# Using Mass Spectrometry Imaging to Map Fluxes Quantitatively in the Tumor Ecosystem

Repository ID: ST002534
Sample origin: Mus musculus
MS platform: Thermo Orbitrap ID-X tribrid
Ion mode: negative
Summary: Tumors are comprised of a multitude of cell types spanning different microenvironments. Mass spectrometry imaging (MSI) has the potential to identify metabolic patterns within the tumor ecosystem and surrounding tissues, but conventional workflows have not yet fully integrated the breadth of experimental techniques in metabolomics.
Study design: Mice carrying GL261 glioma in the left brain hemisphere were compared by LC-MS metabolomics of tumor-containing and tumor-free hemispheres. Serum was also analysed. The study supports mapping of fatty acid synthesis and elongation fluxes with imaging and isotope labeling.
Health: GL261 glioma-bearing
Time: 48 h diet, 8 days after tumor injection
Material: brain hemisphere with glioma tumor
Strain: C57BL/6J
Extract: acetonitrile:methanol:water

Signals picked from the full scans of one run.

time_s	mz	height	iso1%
191	140.035	4.0e3	-
191	274.971	3.6e3	-
191	722.682	3.1e3	76
191	178.051	3.0e3	-
191	253.218	2.7e3	-
191	342.988	2.7e3	-
191	435.126	2.6e3	-
191	94.030	2.3e3	-
191	253.050	2.2e3	-
191	157.087	1.9e3	-
191	165.040	1.6e3	-
193	495.118	2.7e4	23
193	110.025	1.6e4	-
193	187.072	1.2e4	-
193	327.064	1.1e4	15
193	78.959	7.8e3	-
193	461.153	7.2e3	25
193	494.121	6.7e3	-
193	78.919	6.1e3	-
193	322.115	5.6e3	-
193	80.917	5.3e3	-
193	189.004	4.3e3	-
193	669.084	3.7e3	26
193	281.036	3.6e3	-
193	143.108	3.1e3	-
193	244.060	3.0e3	-
193	319.078	2.9e3	-
193	122.025	2.8e3	-
193	102.020	2.5e3	-
193	285.022	1.9e3	-
193	101.005	1.8e3	-
193	525.662	1.6e3	-
194	111.018	1.8e4	-
194	390.116	1.4e4	17
194	99.009	1.1e4	-
194	136.028	9.7e3	-
194	481.162	7.1e3	28
194	415.137	7.0e3	-
194	344.035	6.8e3	-
194	121.029	5.9e3	-
194	82.030	5.8e3	-
194	154.998	5.0e3	-
194	173.026	4.6e3	-
194	341.039	2.6e3	-
194	243.052	2.6e3	-
194	326.068	2.3e3	-
194	93.022	1.8e3	-
194	78.974	1.8e3	-
194	294.994	1.7e3	-
196	237.092	2.7e4	11
196	189.040	2.0e4	8
196	96.977	1.9e4	-
196	77.970	1.1e4	-
196	256.960	1.0e4	-
196	401.083	8.6e3	-
196	158.014	8.0e3	-
196	431.143	4.7e3	-
196	708.682	4.7e3	-
196	74.991	4.1e3	-
196	515.682	3.3e3	68
196	199.072	2.8e3	-
196	417.080	2.6e3	-
196	443.076	2.5e3	-
196	591.107	2.4e3	-
196	255.963	2.3e3	-
196	173.093	2.0e3	-
196	709.349	1.6e3	-
198	165.019	7.6e3	-
198	142.917	6.2e3	-
198	73.029	5.4e3	-
198	245.078	4.4e3	-
198	103.015	4.3e3	-
198	346.119	4.1e3	-
198	217.079	3.6e3	-
198	134.894	2.1e3	-
198	134.023	1.9e3	-
198	133.015	1.7e3	-
198	94.990	1.6e3	-
198	596.234	1.6e3	-
200	187.042	2.2e4	-
200	157.013	1.5e4	-
200	173.026	1.4e4	-
200	293.052	1.2e4	-
200	140.919	1.0e4	-
200	147.030	9.9e3	-
200	99.926	8.4e3	-
200	186.046	6.7e3	-
200	195.044	6.5e3	-
200	173.496	6.0e3	-
200	87.009	5.0e3	-
200	159.077	4.3e3	-
200	169.849	4.0e3	-
200	102.020	3.8e3	-
200	93.009	3.2e3	-
200	154.087	2.7e3	-
200	225.055	2.5e3	-
200	426.015	1.9e3	-
202	142.917	1.7e4	-
202	252.936	5.7e3	-
202	180.842	5.1e3	-
